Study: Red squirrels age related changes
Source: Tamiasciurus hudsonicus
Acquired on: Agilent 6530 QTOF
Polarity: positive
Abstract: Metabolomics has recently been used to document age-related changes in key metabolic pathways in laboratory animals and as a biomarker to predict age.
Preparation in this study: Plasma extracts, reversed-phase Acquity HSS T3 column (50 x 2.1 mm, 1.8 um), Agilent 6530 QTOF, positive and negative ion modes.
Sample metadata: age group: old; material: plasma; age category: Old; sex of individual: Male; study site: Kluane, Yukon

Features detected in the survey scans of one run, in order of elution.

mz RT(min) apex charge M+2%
230.248 17.48 9.1e3 1 -
201.185 17.48 6.2e3 1 -
183.174 17.48 4.9e3 1 -
273.106 17.50 3.4e3 - -
373.200 17.52 3.5e3 - -
214.253 17.52 3.3e3 - -
158.055 17.54 1.3e4 2 -
279.055 17.54 6.0e3 1 -
234.589 17.54 5.1e3 2 -
149.060 17.55 1.2e4 1 -
217.084 17.55 5.0e3 1 -
357.205 17.57 5.2e3 1 -
249.153 17.59 3.3e3 - -
277.180 17.60 3.9e3 1 -
290.269 17.61 8.7e3 1 -
139.966 17.61 3.2e3 - -
386.291 17.62 1.6e4 1 -
274.275 17.62 4.6e3 - -
390.286 17.64 1.1e4 1 -
289.237 17.64 3.9e3 - -
271.227 17.65 1.8e4 1 -
253.217 17.65 1.1e4 1 -
327.190 17.65 4.2e3 1 -
434.258 17.66 4.7e3 1 -
334.293 17.67 3.5e3 1 -
373.205 17.67 3.9e3 - -
97.969 17.71 6.6e3 - -
172.170 17.72 1.1e4 1 -
307.189 17.72 5.0e3 - -
249.183 17.73 6.3e3 1 -
519.259 17.75 6.4e3 1 11
461.255 17.76 1.1e4 1 -
143.960 17.79 7.8e3 - -
301.284 17.79 3.5e3 1 -
273.148 17.80 9.7e3 - -
251.165 17.80 8.3e3 1 -
233.153 17.80 4.9e3 - -
274.092 17.82 9.6e3 1 11
355.189 17.82 6.0e3 - -
315.197 17.82 5.8e3 1 -
182.985 17.83 1.0e4 - -
225.093 17.83 5.4e3 1 -
345.205 17.83 4.7e3 1 -
344.280 17.84 1.3e4 - -
279.100 17.84 1.3e4 1 -
295.192 17.85 8.8e3 - -
375.216 17.85 3.2e3 1 -
317.201 17.86 1.0e4 1 -
96.962 17.86 3.6e3 - -
357.205 17.87 1.0e4 1 -
230.248 17.88 1.9e4 1 -
143.961 17.91 7.4e3 - -
353.231 17.92 6.1e3 1 -
275.164 17.92 4.4e3 1 -
561.235 17.95 3.8e3 1 -
583.216 17.96 4.0e3 1 -
273.149 17.97 3.6e3 - -
251.164 17.97 7.7e3 1 -
271.133 17.97 3.4e3 1 -
347.221 17.98 1.2e4 1 -
344.227 17.98 1.1e4 1 13
269.176 17.98 1.0e4 1 -
307.227 17.98 6.1e3 1 -
221.152 17.98 3.9e3 - -
373.201 17.99 5.8e3 - -
333.204 17.99 4.4e3 - -
435.290 18.02 8.2e3 1 -
453.301 18.02 4.4e3 1 11
824.822 18.03 1.5e4 2 -
828.563 18.03 8.3e3 2 -
828.313 18.03 6.3e3 2 -
660.257 18.03 3.6e3 - -
820.830 18.04 1.9e4 2 -
820.581 18.04 1.6e4 2 -
824.572 18.04 1.5e4 2 -
820.332 18.04 1.0e4 - -
519.329 18.04 7.6e3 1 -
660.057 18.04 5.1e3 - -
824.323 18.05 8.1e3 - -
479.336 18.05 5.0e3 1 -
659.858 18.05 4.3e3 - -
409.258 18.06 5.3e3 1 -
356.279 18.07 3.3e3 - -
761.317 18.08 3.9e3 - -
261.183 18.11 4.6e3 - -
231.136 18.11 4.4e3 1 -
280.190 18.11 3.8e3 - -
351.216 18.12 7.6e3 1 -
311.221 18.12 3.3e3 1 -
267.158 18.14 1.5e4 - -
227.166 18.14 6.8e3 - -
566.354 18.14 6.5e3 1 9
241.180 18.14 4.0e3 1 -
309.205 18.17 1.5e4 1 -
269.211 18.17 4.2e3 1 -
353.231 18.19 5.8e3 - -
337.235 18.21 3.2e3 1 -
128.988 18.24 7.2e3 - -
297.187 18.26 1.1e4 1 -
355.190 18.26 8.5e3 1 -
